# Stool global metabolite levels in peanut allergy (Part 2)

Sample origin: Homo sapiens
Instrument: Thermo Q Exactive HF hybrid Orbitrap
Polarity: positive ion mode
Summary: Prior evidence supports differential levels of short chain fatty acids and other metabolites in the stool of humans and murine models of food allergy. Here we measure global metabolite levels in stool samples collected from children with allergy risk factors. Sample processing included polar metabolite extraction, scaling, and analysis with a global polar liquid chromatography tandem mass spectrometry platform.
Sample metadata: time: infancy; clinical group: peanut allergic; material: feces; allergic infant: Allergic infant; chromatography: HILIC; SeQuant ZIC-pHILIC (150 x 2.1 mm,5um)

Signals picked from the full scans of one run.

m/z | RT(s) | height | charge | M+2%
215.096 | 198 | 3.2e5 | - | -
408.311 | 198 | 2.9e5 | 1 | -
540.830 | 198 | 2.7e5 | 2 | -
295.165 | 198 | 2.2e5 | - | -
309.182 | 198 | 2.1e5 | - | -
220.145 | 198 | 2.0e5 | - | -
313.156 | 198 | 2.0e5 | - | -
783.577 | 198 | 1.6e5 | - | -
364.223 | 198 | 1.6e5 | - | -
560.327 | 200 | 7.8e5 | 1 | -
175.090 | 200 | 5.7e5 | - | -
411.223 | 200 | 4.6e5 | 1 | -
411.225 | 200 | 4.4e5 | 1 | -
152.107 | 200 | 3.4e5 | - | -
247.166 | 200 | 2.8e5 | - | -
362.209 | 200 | 2.0e5 | - | -
166.087 | 200 | 2.0e5 | - | -
443.275 | 200 | 2.0e5 | - | -
496.303 | 200 | 1.8e5 | 2 | -
294.154 | 200 | 1.7e5 | - | -
305.152 | 200 | 1.4e5 | - | -
347.125 | 202 | 7.8e5 | 1 | -
180.102 | 202 | 7.2e5 | - | -
217.155 | 202 | 6.6e5 | - | -
146.118 | 202 | 6.1e5 | - | -
516.301 | 202 | 5.8e5 | 1 | -
468.367 | 202 | 5.4e5 | 1 | -
540.335 | 202 | 4.2e5 | 1 | -
335.160 | 202 | 3.1e5 | - | -
324.083 | 202 | 2.0e5 | - | -
396.213 | 202 | 1.8e5 | - | -
238.108 | 202 | 1.5e5 | - | -
375.290 | 204 | 5.2e5 | - | -
472.276 | 204 | 4.8e5 | 1 | -
275.147 | 204 | 3.8e5 | - | -
410.328 | 204 | 3.5e5 | - | -
410.325 | 204 | 3.3e5 | - | -
428.252 | 204 | 3.2e5 | - | -
572.023 | 204 | 3.1e5 | - | -
211.145 | 204 | 3.0e5 | - | -
484.366 | 204 | 3.0e5 | - | -
377.228 | 204 | 2.8e5 | - | -
273.182 | 204 | 2.8e5 | - | -
314.217 | 204 | 2.4e5 | - | -
374.227 | 204 | 1.7e5 | - | -
248.041 | 204 | 1.7e5 | - | -
411.330 | 204 | 1.7e5 | - | -
380.218 | 204 | 1.7e5 | - | -
233.149 | 204 | 1.5e5 | - | -
454.351 | 204 | 1.5e5 | - | -
358.282 | 206 | 9.5e5 | - | -
802.617 | 206 | 4.6e5 | 1 | -
222.113 | 206 | 4.2e5 | - | -
484.362 | 206 | 3.4e5 | - | -
140.107 | 206 | 3.2e5 | - | -
289.176 | 206 | 3.2e5 | - | -
389.256 | 206 | 2.9e5 | - | -
453.356 | 206 | 2.8e5 | - | -
333.144 | 206 | 2.2e5 | - | -
506.158 | 206 | 2.1e5 | - | -
370.233 | 206 | 2.1e5 | - | -
518.322 | 206 | 2.0e5 | - | -
394.233 | 206 | 2.0e5 | - | -
347.197 | 206 | 2.0e5 | - | -
312.144 | 206 | 1.9e5 | - | -
392.317 | 206 | 1.8e5 | - | -
417.336 | 206 | 1.7e5 | - | -
212.129 | 206 | 1.7e5 | - | -
442.206 | 206 | 1.6e5 | - | -
374.230 | 206 | 1.5e5 | - | -
533.329 | 206 | 1.4e5 | - | -
413.275 | 206 | 1.4e5 | - | -
159.113 | 208 | 7.1e5 | - | -
156.139 | 208 | 6.3e5 | - | -
470.383 | 208 | 6.0e5 | 1 | -
229.101 | 208 | 5.8e5 | - | -
203.139 | 208 | 5.3e5 | - | -
179.064 | 208 | 3.6e5 | - | -
442.073 | 208 | 3.3e5 | - | -
342.239 | 208 | 2.7e5 | - | -
305.186 | 208 | 2.6e5 | - | -
219.113 | 208 | 2.6e5 | - | -
350.209 | 208 | 2.5e5 | - | -
297.127 | 208 | 2.2e5 | - | -
228.123 | 208 | 2.2e5 | - | -
591.578 | 208 | 2.2e5 | - | -
201.124 | 208 | 1.9e5 | - | -
387.261 | 208 | 1.6e5 | - | -
157.134 | 210 | 1.0e6 | - | -
289.140 | 210 | 7.9e5 | - | -
316.223 | 210 | 7.3e5 | - | -
389.268 | 210 | 5.9e5 | 1 | -
285.181 | 210 | 5.1e5 | - | -
353.248 | 210 | 4.7e5 | - | -
197.129 | 210 | 4.1e5 | - | -
490.282 | 210 | 3.8e5 | - | -
343.165 | 210 | 3.4e5 | - | -
816.598 | 210 | 3.3e5 | - | -
86.097 | 210 | 3.2e5 | - | -
284.139 | 210 | 3.1e5 | 1 | -
